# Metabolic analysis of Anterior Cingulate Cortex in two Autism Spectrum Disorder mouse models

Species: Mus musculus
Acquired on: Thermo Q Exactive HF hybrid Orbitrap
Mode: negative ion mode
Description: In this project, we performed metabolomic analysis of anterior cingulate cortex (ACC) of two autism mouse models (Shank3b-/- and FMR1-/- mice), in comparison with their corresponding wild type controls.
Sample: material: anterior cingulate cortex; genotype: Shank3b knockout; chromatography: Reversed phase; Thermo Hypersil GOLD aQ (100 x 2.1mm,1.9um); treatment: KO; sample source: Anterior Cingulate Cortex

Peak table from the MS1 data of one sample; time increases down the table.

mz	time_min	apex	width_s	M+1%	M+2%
897.9288	12.29	3.8e5	3	-	-
1346.6472	12.29	3.5e5	4	163	-
1050.6673	12.29	2.7e5	7	-	-
996.5028	12.29	2.1e5	4	-	-
939.0328	12.29	1.8e5	3	-	-
933.7605	12.29	1.5e5	3	-	-
231.0511	12.30	7.9e5	16	-	-
1347.3979	12.30	4.8e5	4	-	-
174.0247	12.30	3.9e5	286	-	-
195.0268	12.30	2.3e5	61	-	-
935.3105	12.30	2.0e5	3	-	-
116.9057	12.30	1.9e5	23	-	-
274.0618	12.30	1.7e5	103	-	-
290.0702	12.30	1.2e5	9	-	-
276.0544	12.31	7.3e5	169	-	-
277.0508	12.31	5.3e5	184	-	-
213.1502	12.31	4.1e5	5	-	-
246.0630	12.31	2.3e5	13	-	-
126.9305	12.31	1.3e5	22	-	-
194.9064	12.31	1.1e5	5	-	-
445.1881	12.31	7.0e5	5	26	-
115.9445	12.31	3.3e5	3	-	-
234.0431	12.32	3.6e5	202	-	-
258.9706	12.32	2.2e5	83	-	-
162.9347	12.32	2.1e5	70	-	-
177.0167	12.32	2.1e5	222	-	-
169.1240	12.32	1.5e5	4	-	-
203.0353	12.32	1.3e5	111	-	-
230.8701	12.33	5.3e5	119	-	-
175.0209	12.33	4.2e5	250	-	-
116.9073	12.33	1.6e5	3	-	-
157.0875	12.33	1.6e5	129	-	-
144.9239	12.33	1.1e5	109	-	-
243.9587	12.34	7.7e5	113	-	-
160.9392	12.34	3.0e5	4	-	-
198.8649	12.34	2.8e5	106	-	-
312.2553	12.34	2.4e5	7	-	-
257.9743	12.34	1.6e5	79	-	-
287.2236	12.35	3.1e5	5	-	-
231.9394	12.35	2.1e5	77	-	-
202.8580	12.35	1.5e5	100	-	-
231.8701	12.35	1.4e5	48	-	-
160.9730	12.35	1.3e5	6	-	-
228.9466	12.36	2.7e5	90	-	-
122.0253	12.36	1.3e5	70	-	-
230.9393	12.36	1.2e6	105	-	-
229.9431	12.36	9.2e5	108	-	-
242.9622	12.36	2.3e5	87	-	-
241.1817	12.36	2.1e5	5	-	-
329.2343	12.36	2.1e5	14	-	-
285.2079	12.38	6.9e5	8	18	-
277.1815	12.38	2.0e5	4	-	-
119.9248	12.38	2.0e5	130	-	-
140.9310	12.38	1.8e5	127	-	-
327.1645	12.39	2.7e5	12	20	-
514.2858	12.39	2.2e5	5	33	-
115.9162	12.39	1.9e5	8	-	-
219.1396	12.39	2.7e5	4	-	-
201.8596	12.40	6.0e5	118	-	-
314.2426	12.40	1.2e5	9	-	-
115.9166	12.42	1.5e5	7	-	-
115.8996	12.43	2.8e5	3	-	-
323.1544	12.44	1.2e5	3	-	-
215.1659	12.45	4.1e5	3	13	-
473.2199	12.45	3.8e5	5	29	-
243.1972	12.45	2.6e5	5	-	-
339.1645	12.46	5.3e5	11	20	-
116.9071	12.46	1.6e5	5	-	-
297.2080	12.46	1.5e5	5	-	-
227.1661	12.47	1.6e5	4	-	-
323.2237	12.48	2.7e5	3	-	-
358.2972	12.49	6.8e5	6	-	-
285.1269	12.49	2.5e5	4	-	-
331.2500	12.49	1.9e5	4	22	-
211.1346	12.50	1.6e5	5	-	-
115.9165	12.50	1.6e5	7	-	-
351.2186	12.51	7.2e5	7	23	-
359.3007	12.51	1.7e5	6	-	-
260.8613	12.52	3.5e5	112	-	-
115.8981	12.52	3.2e5	13	-	-
391.2867	12.52	1.3e5	4	-	-
160.8986	12.52	1.2e5	18	-	-
1473.0026	12.52	2.8e5	4	155	-
309.2081	12.52	2.7e5	8	-	-
259.8651	12.52	1.2e5	111	-	-
1178.6008	12.52	1.1e5	3	-	-
1473.2526	12.53	3.7e5	4	133	-
241.1816	12.53	2.4e5	4	-	-
277.1452	12.54	4.4e5	3	16	-
385.1666	12.54	1.4e5	6	-	-
315.1974	12.55	3.0e5	4	24	-
785.1751	12.55	1.4e5	4	44	-
285.2079	12.56	3.0e5	19	19	-
333.2083	12.56	3.0e5	5	27	-
415.2650	12.56	5.1e5	6	24	-
371.2643	12.56	1.9e5	7	-	-
255.1973	12.57	2.9e5	5	-	-
143.0719	12.57	1.1e5	70	-	-
267.1972	12.58	2.1e5	5	-	-
268.1926	12.59	4.3e5	16	-	-
